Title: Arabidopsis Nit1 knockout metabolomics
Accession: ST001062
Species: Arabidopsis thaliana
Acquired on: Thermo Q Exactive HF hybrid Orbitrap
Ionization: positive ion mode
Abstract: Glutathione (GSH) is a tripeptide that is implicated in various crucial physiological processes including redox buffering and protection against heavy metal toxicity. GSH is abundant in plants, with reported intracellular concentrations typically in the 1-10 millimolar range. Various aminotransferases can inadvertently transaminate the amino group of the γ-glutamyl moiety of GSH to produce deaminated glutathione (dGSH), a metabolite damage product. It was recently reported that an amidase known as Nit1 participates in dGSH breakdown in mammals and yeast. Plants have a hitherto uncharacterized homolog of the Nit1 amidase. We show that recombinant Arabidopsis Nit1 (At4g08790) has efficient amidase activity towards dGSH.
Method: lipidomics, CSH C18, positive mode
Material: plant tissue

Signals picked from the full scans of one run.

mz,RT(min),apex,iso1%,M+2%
610.185,5.66,7.3e5,63,34
765.618,5.66,6.6e5,36,-
828.687,5.66,6.3e5,61,11
819.540,5.66,6.2e5,57,-
765.550,5.66,6.2e5,-,-
662.588,5.66,5.2e5,-,-
692.636,5.66,5.1e5,60,-
414.373,5.66,2.5e6,29,-
629.567,5.69,2.7e6,54,14
669.559,5.69,1.7e6,46,12
664.604,5.69,1.6e6,47,16
622.541,5.69,8.7e5,36,-
929.616,5.69,7.9e5,52,18
413.267,5.70,7.7e5,33,-
301.141,5.71,3.2e6,20,-
436.343,5.71,5.6e5,33,-
891.528,5.71,5.4e6,74,38
829.581,5.71,2.8e6,53,15
905.580,5.71,1.4e6,60,18
824.626,5.71,1.2e6,49,-
627.551,5.71,9.3e5,47,-
752.634,5.71,8.1e5,-,-
527.483,5.71,7.0e5,32,-
913.510,5.71,6.8e5,83,59
550.448,5.71,6.6e5,50,-
242.121,5.71,6.6e5,-,-
667.545,5.71,6.2e5,61,-
209.081,5.71,5.8e5,-,-
766.652,5.72,1.4e6,48,17
774.255,5.72,7.5e5,-,-
775.255,5.72,6.4e5,60,27
141.001,5.74,3.8e6,-,-
214.101,5.75,1.2e6,-,-
812.693,5.75,2.5e6,65,26
151.076,5.75,1.8e6,-,-
767.632,5.76,2.5e6,60,18
814.630,5.76,2.4e6,40,17
828.656,5.76,2.3e6,52,18
850.639,5.76,2.2e6,53,15
547.346,5.76,1.9e6,43,15
887.568,5.76,1.2e6,55,16
811.673,5.76,1.1e6,-,-
478.390,5.76,7.5e5,32,-
758.570,5.76,7.2e5,50,-
186.135,5.76,5.7e5,-,-
532.440,5.77,3.5e6,37,5
515.413,5.77,1.1e6,36,-
901.549,5.77,9.3e5,59,-
760.586,5.77,7.7e5,58,27
896.674,5.77,5.1e5,76,-
537.536,5.78,4.3e6,42,7
791.566,5.78,1.6e6,55,23
800.617,5.78,1.1e6,44,-
788.519,5.78,9.7e5,36,-
919.558,5.78,9.5e5,70,23
624.641,5.78,6.2e5,44,-
265.180,5.78,5.8e5,-,-
996.714,5.78,5.6e5,63,-
540.536,5.79,3.2e6,35,7
868.607,5.79,1.5e6,60,18
834.600,5.79,6.0e5,55,-
508.582,5.79,5.5e5,-,-
993.650,5.80,2.4e6,56,24
770.571,5.80,1.4e6,47,14
214.080,5.80,1.4e6,-,-
988.694,5.80,6.7e5,60,-
562.518,5.80,6.0e5,41,-
842.592,5.80,3.1e6,51,14
281.165,5.82,6.7e5,-,-
141.001,5.83,3.6e6,-,-
451.358,5.83,1.7e6,49,11
503.410,5.83,1.2e6,34,-
864.574,5.83,8.2e5,58,13
671.440,5.84,6.1e5,35,25
659.538,5.84,5.7e5,46,-
789.617,5.85,3.3e6,58,18
573.488,5.85,2.5e6,46,8
629.455,5.85,2.2e6,49,12
313.274,5.85,2.1e6,20,-
335.258,5.85,1.9e6,23,-
152.128,5.85,1.3e6,-,-
152.132,5.85,8.6e5,-,-
152.379,5.85,5.3e5,-,-
151.076,5.85,5.1e5,-,-
662.573,5.86,8.2e5,54,-
767.633,5.86,6.5e5,58,-
655.471,5.86,5.7e5,-,-
599.504,5.86,5.3e5,27,-
617.515,5.87,9.3e5,39,-
508.582,5.88,2.1e6,32,-
800.656,5.88,1.1e6,56,-
1165.008,5.88,1.0e6,72,35
473.400,5.88,9.6e5,34,-
753.547,5.88,6.4e5,-,-
736.544,5.88,2.6e6,45,-
607.391,5.88,7.4e5,61,-
723.509,5.88,6.5e5,64,-
793.609,5.88,5.6e5,-,-
805.612,5.88,5.4e5,-,-
754.554,5.88,5.1e5,-,-
534.525,5.89,4.8e6,45,7
574.518,5.89,2.7e6,39,-
165.861,5.89,2.2e6,12,-
731.492,5.89,9.8e5,55,-
748.593,5.89,9.1e5,-,-
848.506,5.89,7.4e5,48,-
722.531,5.89,6.9e5,-,-
792.605,5.89,6.2e5,-,-
170.122,5.89,5.6e5,-,-
778.591,5.90,5.4e6,49,15
707.492,5.90,3.8e6,-,-
165.865,5.90,1.4e6,11,-
800.617,5.90,1.1e6,-,-
170.117,5.90,1.0e6,-,-
166.111,5.90,9.7e5,-,-
856.607,5.90,7.9e5,43,46
166.116,5.90,6.2e5,-,-
406.794,5.90,5.5e5,65,-
701.411,5.90,5.4e5,46,-
214.106,5.90,5.4e5,-,-
887.566,5.93,1.1e6,49,18
503.410,5.94,6.8e5,30,-
214.101,5.95,1.1e6,-,-
313.274,5.96,3.2e6,21,-
577.520,5.96,2.6e6,36,9
664.603,5.96,1.0e6,44,15
629.567,5.96,1.0e6,57,10
420.810,5.96,6.2e5,-,-
339.290,5.97,2.7e6,21,-
770.571,5.97,2.4e6,53,12
802.641,5.97,1.4e6,43,13
795.539,5.97,1.1e6,52,18
611.556,5.97,9.4e5,-,-
595.530,5.97,8.9e5,-,-
612.558,5.97,6.9e5,27,-
302.145,5.97,6.4e5,-,-
436.342,5.97,5.5e5,-,-
191.071,5.97,5.4e5,-,-
324.217,5.97,2.1e6,21,-
909.538,5.97,1.0e6,76,34
865.527,5.97,6.8e5,64,-
669.559,5.97,6.3e5,54,-
891.528,5.97,5.4e5,77,41
596.527,5.98,1.1e6,37,-
413.267,5.98,7.6e5,-,-
762.602,6.00,1.5e6,49,-
187.062,6.00,8.7e5,-,-
188.055,6.00,6.2e5,-,-
938.679,6.01,4.2e6,58,19
141.001,6.01,3.2e6,-,-
812.694,6.01,1.4e6,50,17
300.145,6.01,1.2e6,-,-
766.653,6.01,8.4e5,69,24
475.431,6.01,8.0e5,35,-
151.076,6.01,6.9e5,-,-
228.105,6.01,6.0e5,-,-
660.559,6.01,5.1e5,56,-
768.578,6.02,4.5e6,48,16
925.538,6.02,7.0e5,62,32
796.610,6.02,5.4e5,40,-
141.001,6.03,4.1e6,7,-
301.141,6.03,3.4e6,-,-
214.080,6.03,1.8e6,-,-
214.074,6.03,6.7e5,-,-
903.565,6.05,1.9e6,59,21
214.102,6.05,1.2e6,-,-
428.389,6.05,7.4e5,32,-
187.058,6.06,6.1e5,-,-
782.646,6.07,1.8e6,57,-
810.599,6.07,1.2e6,43,-
840.647,6.07,9.9e5,27,-
811.672,6.07,7.9e5,-,-
596.510,6.07,5.3e5,38,-
654.604,6.08,3.2e6,42,11
767.635,6.08,2.8e6,52,16
156.113,6.08,1.0e6,-,-
682.628,6.08,6.3e5,-,-
258.098,6.08,6.1e5,-,-
839.642,6.09,3.5e6,-,-
969.650,6.09,1.3e6,56,16
852.649,6.09,1.2e6,52,-
478.390,6.09,7.7e5,44,-
696.616,6.09,5.3e5,-,-
366.264,6.10,1.4e6,-,-
964.695,6.10,5.5e5,-,-
800.625,6.11,5.6e6,52,14
814.634,6.11,1.4e6,52,-
341.306,6.11,6.0e5,16,-
131.163,6.12,1.7e6,-,-
200.074,6.12,7.7e5,-,-
907.534,6.13,2.9e6,56,19
680.621,6.13,5.5e6,45,-
856.607,6.13,8.3e5,51,-
732.666,6.13,5.2e5,-,-
915.526,6.14,2.6e6,81,51
536.578,6.14,5.3e5,-,-
953.602,6.17,5.9e5,88,-
223.389,6.18,4.5e6,38,-
980.648,6.18,4.3e6,75,43
720.554,6.18,3.2e6,-,-
